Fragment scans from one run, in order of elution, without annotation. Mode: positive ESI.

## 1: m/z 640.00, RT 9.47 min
<mzs>81.0706 86.0972 89.0604 91.0548 95.0497 95.0860 98.9847 118.1230 119.0859 149.0235</mzs>
<intensities>44 100 29 96 42 31 68 42 39 42</intensities>

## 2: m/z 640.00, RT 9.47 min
<mzs>81.0706 86.0972 89.0604 91.0548 95.0496 95.0860 98.9847 118.1231 119.0859 149.0234</mzs>
<intensities>39 96 29 100 35 26 65 38 37 36</intensities>

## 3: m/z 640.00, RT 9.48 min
<mzs>81.0706 86.0972 91.0548 93.0705 95.0497 95.0861 98.9847 118.1231 119.0859 149.0235</mzs>
<intensities>47 91 100 31 38 33 66 34 37 36</intensities>

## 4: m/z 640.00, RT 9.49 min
<mzs>81.0706 86.0971 89.0604 91.0548 95.0497 95.0861 98.9847 118.1231 119.0859 149.0235</mzs>
<intensities>42 100 31 96 32 28 69 36 35 32</intensities>

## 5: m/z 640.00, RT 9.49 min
<mzs>81.0706 86.0971 89.0604 91.0547 95.0497 95.0860 98.9847 118.1230 119.0858 149.0235</mzs>
<intensities>41 100 32 93 27 30 67 36 37 35</intensities>

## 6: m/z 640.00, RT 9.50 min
<mzs>81.0706 86.0972 89.0604 91.0548 95.0497 95.0861 98.9847 118.1230 119.0859 149.0235</mzs>
<intensities>46 90 34 100 32 28 77 33 39 31</intensities>

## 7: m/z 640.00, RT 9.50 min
<mzs>81.0706 86.0971 89.0603 91.0548 93.0704 95.0497 98.9847 118.1230 119.0859 149.0234</mzs>
<intensities>36 100 30 93 23 27 70 37 37 28</intensities>

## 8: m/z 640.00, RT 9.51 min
<mzs>81.0706 86.0972 89.0604 91.0548 95.0497 95.0860 98.9847 118.1232 119.0859 149.0236</mzs>
<intensities>40 100 34 98 29 30 85 33 39 32</intensities>

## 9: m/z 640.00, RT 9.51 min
<mzs>81.0706 86.0971 89.0604 91.0548 95.0496 95.0860 98.9847 118.1230 119.0859 149.0235</mzs>
<intensities>39 93 35 98 26 28 100 40 44 29</intensities>

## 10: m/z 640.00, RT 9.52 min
<mzs>81.0706 86.0972 89.0240 89.0604 91.0548 95.0497 95.0861 98.9847 118.1231 119.0859</mzs>
<intensities>37 79 24 33 86 26 24 100 30 33</intensities>

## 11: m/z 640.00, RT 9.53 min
<mzs>81.0706 86.0971 89.0240 89.0604 91.0548 95.0496 95.0860 98.9847 118.1231 119.0859</mzs>
<intensities>25 59 17 26 57 16 15 100 26 27</intensities>

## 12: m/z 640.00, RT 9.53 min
<mzs>81.0706 86.0972 89.0604 91.0548 95.0497 95.0861 98.9847 118.1230 119.0859 149.0235</mzs>
<intensities>20 65 19 51 13 14 100 23 20 14</intensities>

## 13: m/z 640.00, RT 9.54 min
<mzs>81.0705 86.0972 89.0604 91.0548 95.0497 95.0861 98.9847 118.1230 119.0859 149.0235</mzs>
<intensities>15 34 14 34 10 9 100 16 16 9</intensities>

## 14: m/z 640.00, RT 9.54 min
<mzs>81.0706 86.0971 89.0604 91.0548 95.0497 98.9847 118.1230 119.0859 149.0235 227.2007</mzs>
<intensities>11 31 13 31 9 100 15 15 8 8</intensities>

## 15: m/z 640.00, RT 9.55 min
<mzs>81.0706 86.0972 89.0605 91.0548 95.0497 95.0860 98.9847 118.1230 119.0859 149.0234</mzs>
<intensities>13 29 12 31 9 9 100 13 15 8</intensities>

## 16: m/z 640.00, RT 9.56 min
<mzs>81.0706 86.0972 89.0604 91.0548 95.0497 98.9847 118.1230 119.0859 149.0236 227.2008</mzs>
<intensities>14 30 13 36 9 100 13 16 9 9</intensities>

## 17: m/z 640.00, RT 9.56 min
<mzs>81.0705 86.0971 89.0603 91.0548 95.0496 95.0860 98.9846 118.1230 119.0858 227.2005</mzs>
<intensities>14 38 17 43 12 11 100 17 24 11</intensities>

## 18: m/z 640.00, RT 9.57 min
<mzs>81.0706 86.0972 89.0604 91.0548 95.0497 95.0861 98.9847 118.1230 119.0859 227.2007</mzs>
<intensities>21 40 20 50 14 14 100 19 29 13</intensities>

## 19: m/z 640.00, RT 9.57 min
<mzs>81.0706 86.0972 89.0604 91.0548 95.0497 95.0860 98.9847 118.1231 119.0859 227.2006</mzs>
<intensities>24 59 27 67 17 19 100 27 40 19</intensities>

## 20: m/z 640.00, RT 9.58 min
<mzs>81.0706 86.0972 89.0605 91.0548 95.0497 95.0860 98.9847 118.1229 119.0860 227.2007</mzs>
<intensities>37 88 35 94 28 26 100 30 50 26</intensities>

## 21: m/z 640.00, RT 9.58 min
<mzs>81.0706 86.0971 89.0604 91.0548 95.0497 95.0860 98.9847 118.1230 119.0859 227.2005</mzs>
<intensities>39 84 41 100 27 29 84 34 58 30</intensities>

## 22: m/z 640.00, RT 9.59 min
<mzs>81.0706 86.0971 89.0604 91.0548 93.0705 95.0497 95.0861 98.9847 118.1230 119.0859</mzs>
<intensities>37 99 42 100 25 30 30 59 33 54</intensities>

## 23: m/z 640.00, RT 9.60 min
<mzs>81.0706 86.0971 89.0604 91.0548 95.0496 95.0861 98.9847 118.1230 119.0859 227.2005</mzs>
<intensities>37 93 46 100 29 29 50 29 51 30</intensities>

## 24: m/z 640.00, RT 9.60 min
<mzs>81.0706 86.0972 89.0604 91.0548 93.0705 95.0497 98.9847 118.1231 119.0859 227.2007</mzs>
<intensities>39 86 47 100 27 28 39 31 54 32</intensities>

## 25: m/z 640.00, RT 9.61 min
<mzs>81.0706 86.0972 89.0604 91.0549 93.0704 95.0497 98.9847 118.1230 119.0860 227.2006</mzs>
<intensities>41 88 46 100 26 29 36 30 50 38</intensities>

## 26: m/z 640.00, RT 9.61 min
<mzs>81.0706 86.0972 89.0604 91.0548 95.0497 95.0860 98.9847 118.1230 119.0859 227.2007</mzs>
<intensities>40 81 52 100 29 30 29 27 51 36</intensities>

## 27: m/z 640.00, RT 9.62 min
<mzs>81.0707 86.0972 89.0605 91.0549 95.0497 95.0861 98.9848 118.1230 119.0859 227.2008</mzs>
<intensities>39 100 51 100 26 27 27 35 49 39</intensities>

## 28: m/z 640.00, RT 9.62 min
<mzs>81.0706 86.0972 89.0604 91.0548 95.0496 95.0861 118.1231 119.0859 133.0861 227.2007</mzs>
<intensities>33 92 49 100 25 28 29 46 24 41</intensities>

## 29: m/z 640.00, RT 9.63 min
<mzs>81.0706 86.0971 89.0604 91.0548 95.0497 95.0860 118.1230 119.0858 149.0235 227.2006</mzs>
<intensities>36 79 50 100 29 28 28 46 23 45</intensities>

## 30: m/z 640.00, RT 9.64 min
<mzs>81.0705 86.0971 89.0603 91.0548 95.0496 95.0860 118.1229 119.0858 133.0860 227.2006</mzs>
<intensities>40 90 53 100 27 33 28 43 24 41</intensities>

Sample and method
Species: Ovis aries
Acquired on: SYNAPT G2 HDMS (Waters)
Treatment: untreated control
Method: nanoUPLC reverse phase, positive ESI, Synapt G2 HDMS
Material: infraspinatus muscle
Project: MetaboLights MTBLS322 - GNPS Genomic and lipidomic actions of nandrolone on detached rotator cuff muscle in sheep.
Tags: Ovis aries
MassIVE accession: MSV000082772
